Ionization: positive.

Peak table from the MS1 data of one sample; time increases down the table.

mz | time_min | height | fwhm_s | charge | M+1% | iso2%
101.077 | 10.98 | 7.0e0 | 3 | - | - | -
278.233 | 11.01 | 3.1e1 | 3 | - | - | -
102.094 | 11.01 | 1.5e1 | 8 | - | - | -
110.526 | 11.01 | 6.4e0 | 11 | - | - | -
334.261 | 11.02 | 2.9e1 | 6 | - | - | -
184.989 | 11.03 | 2.0e1 | 5 | - | - | -
561.182 | 11.03 | 9.1e0 | 5 | - | - | -
159.975 | 11.03 | 7.1e0 | 5 | - | - | -
156.970 | 11.03 | 6.1e0 | 5 | - | - | -
112.956 | 11.03 | 5.1e0 | 5 | - | - | -
101.510 | 11.03 | 5.1e0 | 4 | - | - | -
156.999 | 11.04 | 1.0e1 | 4 | - | - | -
100.015 | 11.04 | 1.2e1 | 12 | - | - | -
128.955 | 11.05 | 2.0e1 | 5 | - | - | -
366.384 | 11.05 | 9.0e0 | 4 | - | - | -
115.970 | 11.06 | 2.3e1 | 16 | - | - | -
337.280 | 11.07 | 1.6e1 | 4 | - | - | -
479.311 | 11.08 | 3.6e1 | 4 | - | - | -
201.014 | 11.08 | 1.9e1 | 3 | - | - | -
111.982 | 11.08 | 1.4e1 | 4 | - | - | -
527.245 | 11.08 | 1.2e1 | 3 | - | - | -
101.072 | 11.08 | 1.2e1 | 6 | - | - | -
102.095 | 11.08 | 1.1e1 | 3 | - | - | -
100.514 | 11.09 | 2.1e1 | 4 | - | - | -
139.996 | 11.10 | 3.0e1 | 3 | - | - | -
335.266 | 11.11 | 7.2e0 | 7 | - | - | -
158.967 | 11.12 | 4.4e1 | 30 | - | - | -
110.023 | 11.12 | 3.7e1 | 64 | - | - | -
100.965 | 11.12 | 9.1e0 | 4 | - | - | -
101.013 | 11.12 | 6.1e0 | 6 | - | - | -
126.960 | 11.12 | 5.1e0 | 5 | - | - | -
186.975 | 11.13 | 2.4e1 | 3 | - | - | -
184.992 | 11.14 | 2.0e1 | 4 | - | - | -
637.203 | 11.14 | 7.1e0 | 5 | - | - | -
130.973 | 11.15 | 2.4e1 | 3 | - | - | -
487.264 | 11.15 | 2.0e1 | 4 | - | - | -
127.969 | 11.15 | 5.1e0 | 3 | - | - | -
139.007 | 11.15 | 5.1e0 | 5 | - | - | -
137.972 | 11.15 | 4.1e0 | 5 | - | - | -
111.526 | 11.16 | 2.7e1 | 4 | - | - | -
